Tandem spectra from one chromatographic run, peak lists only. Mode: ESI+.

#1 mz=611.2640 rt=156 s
strong (>30%): 152.0561 479.1884 480.1874
medium (5-30%): 262.0880 275.1070 362.1107 383.1333 446.1873 460.2012 461.1704 461.1994 478.1963 480.2082 515.1614 592.2424 597.1677
weak (<5%): 274.1146 366.0274 513.1522 515.1330 535.1528 593.2487

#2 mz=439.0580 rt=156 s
strong (>30%): 193.9969 194.0808 224.9918 230.1113 236.9850 244.1313 252.0478 264.1091 272.0511 274.1107 284.0784 300.0175 305.0297 308.1299 310.1298 315.0716 322.1128 341.2395 364.0487 377.1649 421.1595 422.1337

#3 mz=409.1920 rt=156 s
strong (>30%): 409.1964
medium (5-30%): 377.1715 391.1901
weak (<5%): 162.0811 236.1165 250.1091 264.1199 266.1029 278.1051 278.1304 280.2687 292.1170 304.0928 333.1441 351.1539 366.1615 378.1580 378.1735 378.1905 392.1899 393.1039 393.2027

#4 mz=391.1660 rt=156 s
strong (>30%): 274.1075 291.1344 348.1808
medium (5-30%): 86.0958 166.0532 195.0675 275.1107 279.1385 292.1364 330.1718 349.1783 377.1718
weak (<5%): 80.0512 140.0727 149.0244 199.1752 212.0946 238.0611 258.1107 276.1172 280.1143 293.1358

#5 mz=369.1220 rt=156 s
strong (>30%): 237.1094
medium (5-30%): 177.0884 195.0979 219.1008 238.1137 268.0793
weak (<5%): 178.0899 269.0823 350.1170

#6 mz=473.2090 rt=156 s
strong (>30%): 327.1193 473.2137
medium (5-30%): 244.1177 328.1002 328.1192 441.1856
weak (<5%): 284.1140 329.1198 442.1866

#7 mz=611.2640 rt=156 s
strong (>30%): 274.1067 461.1777 462.1870
medium (5-30%): 109.0658 135.0340 152.0524 152.0620 153.0474 166.0488 248.0878 275.1027 275.1169 362.1169 399.1738 443.1646 444.1508 463.1859 479.1805 479.2078 480.1946 593.2022
weak (<5%): 478.2076

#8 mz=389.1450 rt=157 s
strong (>30%): 274.1077 291.1339 348.1815
medium (5-30%): 275.1119 292.1335 349.0115
weak (<5%): 80.0518 86.0929 166.0534 243.0439 260.1135 289.1199 292.1109 321.0210 326.1756 329.1050 330.1662 342.0599 346.0862 346.1551 349.1683 349.1823

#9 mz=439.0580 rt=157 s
strong (>30%): 152.0581 188.0307 206.0410 208.0122 208.0252 208.0502 250.0295 252.0445 315.0717 333.0786 334.0858 377.0685 420.0966
medium (5-30%): 136.0605 230.0358 253.0557 314.0747 316.0560 325.1042 353.0880 359.0375 393.0669

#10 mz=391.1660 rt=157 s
strong (>30%): 274.1068 280.1167 291.1314 348.1785 349.1785
medium (5-30%): 85.0704 86.0955 166.0556 194.0822 222.0361 245.0446 252.0727 260.1038 261.0916 275.1057 292.1411 293.1129 330.1680 332.0534 348.1960 376.1406 377.1696

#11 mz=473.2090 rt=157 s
strong (>30%): 327.1193 473.2145
medium (5-30%): 328.1082
weak (<5%): 136.0622 230.0312 244.1201 245.1220 259.1196 284.1152 329.0973 329.1131 344.1061 344.1364 345.1301 431.1026 441.1898 442.1879

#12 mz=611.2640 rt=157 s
strong (>30%): 152.0560 274.1058 461.1768
medium (5-30%): 109.0645 166.0503 275.1109 363.1122 379.1439 383.1366 443.1605 444.1530 460.2004 462.1789 478.2231 479.1930 578.2213 579.2188 611.2584
weak (<5%): 278.1258 445.1664 463.1817 480.1892

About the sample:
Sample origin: Lecanicillium psalliotae
Acquired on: Xevo TQ MS
Run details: strain: H35; medium: brown rice
Title: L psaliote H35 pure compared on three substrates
